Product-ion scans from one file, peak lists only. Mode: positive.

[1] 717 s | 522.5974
{"mzs": [522.4164, 522.5934, 522.5970, 522.6006, 522.6332, 522.7018, 522.7090], "intensities": [1, 21, 26, 100, 1, 2, 1]}

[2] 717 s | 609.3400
{"mzs": [99.0805, 102.0678, 103.0761, 105.0720, 110.0375, 117.0962, 133.0651, 157.1199, 263.1907, 267.1665, 272.8453, 283.2214, 290.2050, 291.2235, 312.7441, 362.7156, 385.2820, 414.2764, 495.1402, 507.3067, 534.3160, 607.2302, 609.3348, 609.3387, 609.3427, 609.3466], "intensities": [2, 5, 4, 8, 3, 4, 5, 5, 2, 6, 5, 5, 3, 3, 2, 4, 1, 5, 1, 2, 2, 4, 20, 25, 100, 69]}

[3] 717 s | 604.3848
{"mzs": [112.0508, 121.0658, 133.0888, 157.0882, 163.0802, 171.1034, 177.1295, 178.1341, 207.1010, 207.1055, 208.1097, 219.1398, 219.1609, 221.8760, 262.7039, 263.1651, 264.1735, 289.2367, 334.7687, 475.2379, 476.2409, 531.2921, 531.3067, 532.3052, 587.3605, 604.3870], "intensities": [15, 100, 11, 10, 39, 10, 72, 11, 45, 26, 20, 10, 11, 10, 14, 81, 16, 12, 16, 33, 15, 14, 27, 12, 12, 97]}

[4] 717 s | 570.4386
{"mzs": [101.0963, 101.0979, 102.0694, 115.0786, 117.0928, 133.0888, 149.1093, 169.1967, 185.1364, 207.1488, 208.0231, 236.1729, 243.8206, 257.2538, 271.2658, 272.2714, 290.7464, 294.2083, 301.7232, 322.2471, 330.2418, 338.7212, 347.2816, 364.2974, 440.3144, 554.4018, 562.4342, 562.9215, 562.9327, 564.4072, 564.8991, 565.3912, 565.4138, 565.5078, 568.8760, 570.4413], "intensities": [85, 100, 26, 51, 58, 43, 29, 25, 27, 35, 45, 43, 30, 24, 31, 28, 27, 25, 31, 26, 26, 24, 36, 29, 25, 24, 30, 29, 28, 36, 25, 39, 44, 30, 26, 25]}

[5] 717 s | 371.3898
{"mzs": [97.1022, 97.1038, 97.1178, 97.1287, 101.0597, 111.1176, 111.1193, 113.1340, 129.0544, 136.0844, 139.1506, 154.1686, 183.2170, 195.2123, 195.2256], "intensities": [100, 20, 23, 6, 4, 30, 27, 17, 33, 28, 8, 28, 11, 15, 17]}

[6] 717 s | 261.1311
{"mzs": [95.0869, 195.0688, 222.2669, 261.1310, 261.1336], "intensities": [12, 10, 4, 43, 100]}

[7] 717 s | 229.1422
{"mzs": [228.2005, 228.2029, 229.1421, 229.1445, 229.1468, 229.1492], "intensities": [6, 5, 24, 100, 17, 21]}

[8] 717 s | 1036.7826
{"mzs": [99.1089, 99.1167, 101.0613, 105.0720, 107.0738, 109.1012, 113.0600, 113.0634, 117.0911, 117.0928, 117.0945, 125.1316, 127.1478, 127.1514, 129.0939, 130.1591, 131.0693, 131.0711, 131.1634, 133.0870, 133.0888, 133.1107, 134.0916, 134.0934, 135.1054, 141.1655, 153.1676, 159.1050, 161.1206, 169.1967, 177.1105, 177.1147, 195.1262, 197.2289, 1012.6224, 1036.7817], "intensities": [8, 17, 10, 7, 11, 10, 8, 8, 15, 45, 13, 8, 20, 8, 8, 12, 8, 8, 10, 100, 96, 12, 9, 12, 11, 9, 7, 8, 22, 8, 7, 26, 11, 8, 8, 7]}

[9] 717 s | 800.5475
{"mzs": [99.1167, 109.1029, 118.1245, 130.1591, 130.1645, 146.1199, 149.0630, 159.1209, 183.1207, 189.0552, 219.1819, 447.1651, 525.3027, 566.3385, 595.3535, 623.3640, 625.4016, 640.4210, 651.3810, 667.3972, 667.4094, 667.4135, 668.4018, 682.4308, 682.4349, 707.4413, 710.4540, 711.4358, 725.4600, 741.4833, 742.5034, 785.5104, 785.5192, 798.5454, 800.5517, 800.5562], "intensities": [30, 22, 24, 19, 23, 28, 18, 20, 20, 30, 27, 19, 17, 24, 25, 27, 26, 23, 38, 17, 40, 43, 42, 21, 18, 27, 20, 24, 20, 24, 18, 19, 19, 36, 100, 65]}

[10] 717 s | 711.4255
{"mzs": [131.1091, 133.0943, 193.1226, 198.8679, 227.1299, 251.1341, 255.1266, 265.1787, 266.1472, 307.1882, 381.1892, 391.3355, 409.2164, 409.2196, 480.2704, 518.4653, 537.3045, 537.3118, 537.3815, 538.2940, 538.3123, 542.4449, 565.3386, 592.3844, 595.3304, 609.3231, 695.4340, 709.3846, 709.4182, 709.4224, 709.4519, 709.4730, 709.4814, 711.4232, 711.4274, 711.4316], "intensities": [67, 36, 37, 38, 64, 35, 45, 33, 40, 35, 71, 31, 40, 47, 53, 43, 75, 60, 40, 35, 79, 33, 31, 37, 35, 35, 34, 55, 37, 100, 68, 84, 40, 75, 32, 35]}

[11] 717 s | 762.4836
{"mzs": [101.0613, 103.0777, 113.0600, 131.0892, 133.0907, 145.1245, 147.1053, 173.1581, 231.1967, 238.1490, 253.1918, 293.2252, 330.7388, 360.2549, 390.2578, 443.3404, 553.9517, 591.7384, 760.4636, 760.5072, 760.5333, 760.5638, 760.8210, 760.8428, 760.8515, 760.8646], "intensities": [44, 39, 39, 79, 49, 44, 38, 55, 45, 58, 42, 42, 41, 43, 47, 54, 55, 43, 37, 39, 38, 46, 71, 82, 100, 37]}

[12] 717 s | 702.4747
{"mzs": [99.0821, 101.0613, 101.0963, 101.0979, 102.0694, 103.0777, 115.0786, 115.1125, 115.1142, 117.0928, 117.0945, 121.0641, 133.0870, 133.0907, 145.1245, 173.1539, 173.1560, 173.1601, 175.0974, 185.1385, 214.1600, 289.1856, 301.2211, 343.2207, 447.0882, 470.6568, 702.4736, 702.4778], "intensities": [20, 31, 20, 27, 24, 34, 19, 48, 57, 29, 30, 23, 100, 22, 20, 21, 25, 20, 21, 20, 25, 18, 23, 20, 18, 21, 33, 43]}

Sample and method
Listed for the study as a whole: Penicillium atramentosum, Vibrio cholerae O1 biovar El Tor
Mass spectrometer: timsTOF fleX
Preparation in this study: LC-TIMS-MS/MS and MALDI-TIMS-qTOF imaging on a timsTOF fleX; samples at 1 mg/mL in methanol.
Method: timsTOF fleX
Data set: TIMSCONVERT Raw Data LC-TIMS-MS/MS MALDI-TIMS-qTOF-DD MAALDI-TIMS-qTOF-IMS
Repository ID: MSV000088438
